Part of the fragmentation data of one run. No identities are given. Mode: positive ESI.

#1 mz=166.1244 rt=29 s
mz = [45.0016, 58.0407, 59.0472, 60.0192, 60.0559, 84.9332, 89.0150, 104.0712, 106.0220, 106.9243, 107.0256]
rel = [14.3, 17.4, 4.6, 5.5, 51.6, 8.7, 37.0, 37.7, 6.1, 5.7, 100.0]

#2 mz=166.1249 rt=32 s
mz = [45.0015, 58.0408, 60.0190, 60.0559, 84.9333, 89.0149, 104.0713, 106.0219, 107.0256, 150.0283]
rel = [14.6, 19.5, 5.7, 50.8, 5.8, 40.3, 35.0, 6.9, 100.0, 5.6]

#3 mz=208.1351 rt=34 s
mz = [60.0561, 89.0152, 147.9769, 148.0885, 149.0364]
rel = [9.6, 100.0, 10.8, 6.1, 10.4]

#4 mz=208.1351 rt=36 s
mz = [60.0564, 89.0153, 147.9771, 149.0363]
rel = [12.0, 100.0, 11.6, 11.1]

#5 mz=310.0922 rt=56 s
mz = [56.0255, 58.9705, 75.9954, 84.0179, 115.9893, 130.0227, 142.0049, 143.9849, 161.9958, 179.0230, 180.0265, 233.0368, 291.0471, 308.0748]
rel = [7.6, 30.7, 100.0, 84.1, 17.2, 41.3, 10.4, 8.7, 72.4, 94.0, 7.8, 29.0, 8.5, 11.2]

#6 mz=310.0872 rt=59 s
mz = [56.0251, 58.9703, 75.9954, 84.0179, 115.9896, 130.0226, 142.0053, 143.9848, 161.9954, 177.0062, 179.0228, 231.0215, 233.0368, 308.0741]
rel = [10.0, 24.3, 83.9, 100.0, 13.2, 44.8, 12.6, 9.9, 53.5, 8.9, 85.5, 10.4, 26.0, 15.7]

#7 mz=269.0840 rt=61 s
mz = [94.0131, 110.0079, 119.0079, 136.0349, 137.0189, 138.0217]
rel = [4.1, 10.1, 10.3, 5.1, 100.0, 6.6]

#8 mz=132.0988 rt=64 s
mz = [43.0064, 44.0266, 69.0442, 84.0178, 86.0698, 87.0292, 90.0284, 118.8943]
rel = [12.9, 34.3, 9.6, 14.1, 100.0, 9.9, 88.3, 4.8]

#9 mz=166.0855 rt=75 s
mz = [60.9862, 77.0119, 84.9312, 89.0142, 91.0274, 103.0270, 105.0187, 120.0535, 121.0573]
rel = [5.3, 23.8, 4.6, 4.2, 8.4, 20.2, 5.5, 100.0, 9.1]

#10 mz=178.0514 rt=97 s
mz = [46.9729, 60.9856, 75.0002, 76.0129, 102.9942]
rel = [5.4, 18.6, 100.0, 10.3, 11.4]

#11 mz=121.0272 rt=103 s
mz = [56.9163, 58.0405, 61.0153, 65.0133, 77.0128, 78.9588, 91.0249, 93.0070, 103.0268, 104.0268, 105.0212, 111.0167, 118.0596, 118.8914]
rel = [6.8, 10.9, 14.6, 100.0, 6.3, 24.4, 7.1, 55.1, 14.5, 6.7, 5.1, 25.4, 14.7, 4.6]

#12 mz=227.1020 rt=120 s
mz = [55.9101, 56.9174, 72.9109, 89.9127, 96.9349, 97.9416, 100.9048, 114.9447, 117.9076, 124.9392, 128.9233, 145.9022, 163.9133, 186.9306]
rel = [41.2, 21.6, 24.1, 8.4, 8.9, 14.4, 17.3, 17.5, 9.7, 13.1, 21.7, 100.0, 51.2, 14.2]

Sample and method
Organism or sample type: Mus musculus
Instrument: impact II
Run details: method: reversed-phase C18, positive mode, Impact II QTOF
Dataset: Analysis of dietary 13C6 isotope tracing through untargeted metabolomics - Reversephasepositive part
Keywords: Kidney
Accession: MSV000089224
